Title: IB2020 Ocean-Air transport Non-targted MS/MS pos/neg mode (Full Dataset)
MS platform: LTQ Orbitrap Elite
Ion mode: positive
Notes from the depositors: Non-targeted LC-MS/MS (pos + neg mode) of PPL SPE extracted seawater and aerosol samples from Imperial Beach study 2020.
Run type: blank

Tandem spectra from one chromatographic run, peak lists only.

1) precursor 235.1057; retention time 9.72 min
{"masses": [235.1055, 151.0386, 111.0532], "heights": [999, 480, 157]}

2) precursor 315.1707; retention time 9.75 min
{"masses": [315.1704, 287.1118, 283.1149, 251.0565, 250.0521, 186.1649, 181.0867, 170.0853, 162.9671, 161.9697, 154.1082, 153.1025, 115.9674, 114.9612], "heights": [999, 21, 52, 29, 17, 28, 15, 570, 29, 17, 307, 32, 13, 31]}

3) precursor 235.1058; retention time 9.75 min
{"masses": [235.1055, 151.0385, 111.0532], "heights": [999, 468, 175]}

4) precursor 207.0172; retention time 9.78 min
{"masses": [184.0011, 171.9301, 165.9912, 156.9901, 142.8831, 133.9743, 130.1225, 127.0330, 115.9634, 113.8460, 104.9763], "heights": [303, 43, 79, 120, 40, 999, 50, 42, 565, 42, 48]}

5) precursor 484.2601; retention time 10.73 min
{"masses": [439.2017, 383.1389, 327.0760, 133.0858], "heights": [999, 692, 213, 28]}

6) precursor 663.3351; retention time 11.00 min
{"masses": [663.3345, 607.3867, 551.3277, 543.3871, 495.2648, 495.2155, 439.2027, 383.1417, 55.0286], "heights": [999, 38, 315, 35, 854, 23, 159, 25, 33]}

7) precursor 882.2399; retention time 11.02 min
{"masses": [661.8724, 622.7820, 604.5121, 548.3063, 542.2628, 477.2777, 469.1709, 397.3880, 389.9816, 334.8997, 244.7602, 229.0001, 224.8590, 189.1889, 138.9050], "heights": [619, 671, 575, 618, 592, 589, 606, 617, 662, 603, 561, 999, 545, 586, 557]}

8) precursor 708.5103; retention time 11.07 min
{"masses": [663.4440, 607.3881, 551.4008, 551.3265, 495.2643, 439.2028, 55.0295], "heights": [34, 394, 23, 999, 908, 74, 48]}

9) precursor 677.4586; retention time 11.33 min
{"masses": [677.4520, 630.5193, 603.9664, 548.4493, 505.3474, 489.3545, 421.8352, 421.2166, 385.1748, 384.2170, 307.9062, 227.1277, 211.0932, 209.1659, 195.0980, 185.9150, 167.0260], "heights": [999, 42, 37, 35, 301, 329, 34, 272, 70, 36, 42, 66, 162, 35, 81, 43, 36]}

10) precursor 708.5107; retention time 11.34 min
{"masses": [663.4510, 607.3893, 551.3271, 495.2643, 439.2046, 55.0284], "heights": [44, 392, 999, 971, 71, 26]}

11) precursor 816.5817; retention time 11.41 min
{"masses": [538.0387, 401.2144, 388.1131, 355.3816, 313.2361, 313.2020, 297.1592, 274.8673, 268.2962, 234.1422, 201.2552, 201.1115, 186.9498, 183.0999, 182.8462, 181.9238, 168.9175, 147.0643, 141.8433, 137.0090, 136.1421, 129.0538, 124.0332, 123.1291], "heights": [42, 424, 36, 36, 999, 36, 30, 30, 29, 28, 29, 455, 28, 79, 32, 30, 30, 93, 31, 30, 29, 105, 31, 36]}

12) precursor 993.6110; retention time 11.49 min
{"masses": [993.6079, 881.4633, 736.4200, 735.4213, 682.3776, 681.3789, 584.1943, 536.3210, 535.3218, 482.2746, 481.2756, 426.9101, 401.2133, 345.2470, 313.2347, 201.1100, 196.0110, 159.8422, 128.9924, 119.0866, 117.9995, 69.0800], "heights": [999, 32, 19, 51, 25, 91, 13, 34, 161, 25, 187, 15, 35, 14, 90, 50, 14, 13, 13, 12, 13, 13]}

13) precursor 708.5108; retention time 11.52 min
{"masses": [663.4513, 607.3885, 551.3266, 495.2642, 439.2027, 55.0283], "heights": [55, 328, 999, 975, 67, 31]}

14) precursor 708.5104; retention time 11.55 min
{"masses": [663.4550, 607.3894, 551.3267, 495.2646, 439.2016, 106.1214, 55.0297], "heights": [59, 351, 997, 999, 92, 24, 57]}

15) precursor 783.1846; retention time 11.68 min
{"masses": [783.1840, 734.0163, 728.9562, 637.8483, 557.3812, 527.3218, 525.1754, 475.0246, 448.4594, 350.8473, 349.2672, 178.0290, 141.8920, 134.0307, 91.9355, 90.0028, 87.0192, 86.9084, 58.9173], "heights": [999, 12, 16, 10, 11, 16, 10, 10, 11, 10, 9, 10, 10, 10, 10, 10, 43, 16, 9]}

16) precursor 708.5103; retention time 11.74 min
{"masses": [663.4474, 607.3883, 551.3264, 495.3257, 495.2642, 439.2060, 55.0296], "heights": [29, 338, 967, 21, 999, 69, 51]}

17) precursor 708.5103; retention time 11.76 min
{"masses": [663.4487, 607.3883, 551.3265, 495.2643, 439.2021, 227.2000, 55.0297], "heights": [36, 321, 999, 924, 90, 29, 46]}

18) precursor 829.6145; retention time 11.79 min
{"masses": [829.6080, 661.2397, 657.4986, 580.1925, 569.1573, 544.9344, 531.3641, 503.3496, 377.7690, 337.2730, 321.2401, 202.0979, 195.0970, 116.1212, 97.1089, 94.9340, 83.8880, 81.0488, 72.9849, 67.8978], "heights": [600, 66, 202, 71, 64, 64, 999, 60, 62, 106, 310, 60, 85, 61, 56, 65, 59, 57, 69, 68]}

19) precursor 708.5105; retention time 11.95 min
{"masses": [663.4465, 607.3898, 551.3263, 495.2640, 439.2036, 318.7344, 227.1999, 193.8080, 186.1244, 182.8407, 134.1750, 123.0570, 111.9968, 89.0591, 55.0295], "heights": [47, 388, 990, 999, 90, 20, 812, 20, 20, 21, 21, 29, 21, 23, 51]}

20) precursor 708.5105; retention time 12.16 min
{"masses": [607.3891, 551.3269, 495.2650, 439.2009, 111.8520, 55.0297], "heights": [218, 773, 999, 90, 27, 50]}

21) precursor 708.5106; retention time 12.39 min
{"masses": [663.4418, 618.0930, 607.3895, 551.3268, 495.2646, 484.7722, 453.3314, 439.2014, 417.2628, 383.1452, 360.2466, 357.0754, 298.7898, 246.7349, 161.9796, 132.9212, 81.0631, 55.0297], "heights": [46, 20, 324, 999, 960, 21, 22, 78, 35, 21, 24, 23, 22, 24, 21, 21, 23, 51]}

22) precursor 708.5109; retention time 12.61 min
{"masses": [663.4447, 614.3821, 607.3894, 590.9299, 584.1835, 551.3267, 495.2645, 439.2000, 358.7441, 317.3700, 227.1986, 192.8711, 105.9413, 85.0823, 55.0298], "heights": [56, 26, 375, 21, 22, 993, 999, 72, 23, 20, 21, 21, 21, 23, 51]}

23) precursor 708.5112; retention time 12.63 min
{"masses": [663.4496, 617.0886, 607.3881, 606.2391, 551.3272, 495.2643, 495.1972, 439.1996, 407.7458, 309.7880, 274.7419, 269.9653, 258.9030, 200.9660, 163.8909, 158.9466, 109.9325, 88.0198, 68.9675, 62.0851, 55.0298], "heights": [25, 28, 380, 30, 999, 964, 28, 69, 25, 24, 23, 20, 21, 22, 22, 24, 21, 23, 24, 22, 47]}

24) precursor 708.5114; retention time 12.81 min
{"masses": [677.5796, 663.4432, 607.3869, 575.9147, 551.3270, 534.1701, 495.2648, 439.2028, 437.3246, 226.7823, 221.0719, 155.1936, 148.1945, 68.9900, 68.0379, 55.0299], "heights": [23, 58, 281, 21, 999, 22, 977, 116, 25, 20, 23, 24, 23, 21, 22, 44]}

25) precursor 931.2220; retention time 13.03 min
{"masses": [931.2208, 783.9579, 750.7091, 645.4315, 614.9681, 500.7625, 424.1208, 317.8350, 291.6813, 278.0108, 272.1076, 130.9769, 95.0205, 70.0101, 69.8923], "heights": [999, 27, 27, 27, 26, 29, 27, 28, 25, 27, 27, 23, 28, 24, 25]}

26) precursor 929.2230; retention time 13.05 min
{"masses": [929.2201, 623.7202, 413.7661, 333.9237, 328.2348, 197.2294, 196.9789, 158.0779, 148.1350, 115.8949, 93.9817, 79.9596, 67.9866], "heights": [999, 72, 46, 41, 54, 43, 42, 44, 50, 46, 46, 42, 44]}

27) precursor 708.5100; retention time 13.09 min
{"masses": [663.4459, 607.3883, 602.1785, 551.3260, 499.4023, 495.2635, 442.7146, 439.2029, 360.9973, 360.4379, 339.1459, 199.0131, 182.8458, 182.1432, 177.1105, 112.9811, 106.9376, 95.9209, 85.0515, 56.0666, 55.0299], "heights": [56, 383, 26, 999, 27, 934, 25, 85, 21, 30, 26, 27, 25, 29, 26, 25, 21, 22, 23, 22, 43]}

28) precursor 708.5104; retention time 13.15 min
{"masses": [607.3889, 551.3267, 504.0167, 495.2642, 439.2013, 385.0628, 251.7623, 224.9851, 172.9389, 161.0793, 55.0296], "heights": [219, 843, 21, 999, 97, 35, 21, 24, 21, 25, 49]}

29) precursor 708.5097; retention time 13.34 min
{"masses": [663.4417, 646.9539, 632.4839, 607.3877, 572.8965, 551.3262, 495.2636, 439.1953, 397.6531, 357.9567, 266.7811, 227.1986, 208.8277, 202.9806, 171.9024, 170.9029, 152.0821, 117.9008, 112.8767, 108.0052, 103.0480, 87.9688, 75.0896, 71.0915, 59.0293, 55.0295], "heights": [50, 25, 26, 327, 25, 999, 938, 56, 25, 27, 24, 30, 25, 31, 23, 22, 25, 22, 22, 24, 24, 24, 23, 22, 21, 49]}

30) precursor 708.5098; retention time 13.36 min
{"masses": [663.4467, 607.3896, 584.2297, 580.6374, 551.3267, 541.2640, 495.2639, 466.9248, 439.1977, 324.3690, 318.9033, 296.2531, 271.2809, 194.1348, 185.0298, 183.1968, 122.1485, 107.0380, 66.9351, 55.0298], "heights": [51, 325, 22, 23, 999, 25, 906, 24, 85, 25, 26, 28, 25, 34, 21, 25, 21, 32, 22, 53]}

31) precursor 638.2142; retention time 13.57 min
{"masses": [405.2272, 355.0681, 346.2574, 325.0505, 311.2938, 311.2678, 283.2625, 282.2771, 248.9014, 214.8649, 210.9218, 181.8244, 149.9940, 138.0569, 128.8479, 95.1059], "heights": [45, 53, 45, 46, 999, 47, 869, 46, 48, 47, 49, 52, 46, 51, 50, 47]}

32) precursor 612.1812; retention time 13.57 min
{"masses": [420.9918, 419.9942, 418.9947, 417.0329, 375.0771, 374.0799, 373.0786, 357.0668, 356.0694, 355.0689, 346.9723, 344.9740, 305.0190, 304.0203, 303.0193, 301.0586, 300.0614, 299.0606, 288.9853, 287.0109, 286.9871, 286.0089, 285.0083, 270.9756, 268.9776, 241.0912, 240.0947, 239.0943, 223.0811, 221.0833, 169.0510, 168.0545, 167.0550, 149.0445, 114.0731, 91.0569], "heights": [213, 67, 59, 89, 225, 89, 134, 999, 361, 588, 83, 58, 112, 65, 123, 351, 182, 400, 67, 131, 50, 77, 186, 65, 90, 264, 176, 548, 47, 83, 81, 48, 322, 83, 77, 483]}

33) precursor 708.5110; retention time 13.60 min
{"masses": [663.4459, 629.4959, 607.3898, 551.3270, 518.9546, 495.2641, 472.4044, 439.2006, 384.2808, 350.3944, 310.2586, 288.7373, 233.8237, 227.1993, 216.2508, 129.0511, 127.1227, 123.0023, 106.1366, 98.1306, 95.1123, 55.0297], "heights": [41, 26, 347, 966, 27, 999, 27, 73, 26, 26, 24, 24, 26, 26, 24, 25, 26, 25, 26, 25, 23, 43]}

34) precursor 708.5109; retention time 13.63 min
{"masses": [663.4456, 628.3804, 607.3905, 551.3267, 533.0637, 495.2647, 481.3893, 439.1984, 431.1201, 389.7740, 262.2557, 236.7545, 212.2676, 153.9770, 77.9085, 57.9774, 55.0296], "heights": [81, 27, 370, 999, 28, 984, 26, 74, 27, 29, 27, 30, 24, 24, 28, 21, 28]}

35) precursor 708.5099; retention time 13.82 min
{"masses": [663.4459, 607.3899, 551.3260, 530.5542, 495.2640, 439.1996, 378.9022, 370.3495, 354.1482, 336.8967, 323.1730, 276.0872, 259.1313, 252.2264, 207.9666, 199.0573, 180.8413, 157.0691, 132.9351, 121.0278, 79.8827, 67.9217, 65.9464, 61.9988, 59.9948, 55.0298], "heights": [77, 331, 945, 30, 999, 90, 28, 25, 28, 27, 25, 26, 30, 26, 29, 29, 27, 26, 27, 25, 22, 24, 24, 21, 24, 44]}

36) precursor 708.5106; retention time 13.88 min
{"masses": [697.2050, 689.3586, 683.8173, 663.4437, 622.1093, 607.3914, 607.0744, 584.9688, 551.3263, 495.2645, 439.2002, 411.9555, 392.0628, 366.1393, 321.8000, 200.9211, 55.0298], "heights": [24, 25, 26, 32, 22, 207, 26, 25, 767, 999, 82, 27, 28, 23, 26, 27, 54]}

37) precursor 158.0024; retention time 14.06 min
{"masses": [158.0019, 152.9823, 148.0180, 134.9719, 130.0075, 125.0020, 120.0231, 116.9613, 111.9560, 106.9915, 97.0071], "heights": [87, 46, 101, 433, 71, 999, 30, 87, 41, 184, 205]}

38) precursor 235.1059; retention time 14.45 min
{"masses": [235.1059, 229.9263, 224.9269, 211.9268, 151.0387, 131.9740, 113.9627, 111.0533], "heights": [999, 16, 31, 15, 503, 33, 12, 167]}

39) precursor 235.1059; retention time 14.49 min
{"masses": [235.1061, 224.9279, 211.9277, 207.0540, 151.0387, 131.9737, 113.9632, 111.0534], "heights": [999, 28, 22, 16, 492, 30, 11, 178]}

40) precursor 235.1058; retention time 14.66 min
{"masses": [235.1060, 229.9283, 224.9277, 211.9290, 207.0546, 151.0387, 131.9742, 113.9634, 111.0533], "heights": [999, 12, 17, 12, 17, 495, 15, 11, 162]}

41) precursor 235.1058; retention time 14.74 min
{"masses": [235.1059, 224.9276, 211.9276, 207.0539, 151.0386, 131.9738, 113.9636, 111.0532], "heights": [999, 18, 20, 13, 525, 21, 12, 186]}

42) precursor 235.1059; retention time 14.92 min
{"masses": [235.1057, 229.9285, 224.9263, 217.1220, 211.9262, 207.0527, 151.0385, 131.9735, 111.0532], "heights": [999, 13, 13, 11, 11, 20, 501, 14, 183]}

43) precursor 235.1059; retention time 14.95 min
{"masses": [235.1058, 224.9274, 217.1225, 211.9272, 207.0544, 177.0015, 151.0386, 131.9741, 111.0532], "heights": [999, 23, 13, 12, 19, 10, 478, 24, 165]}
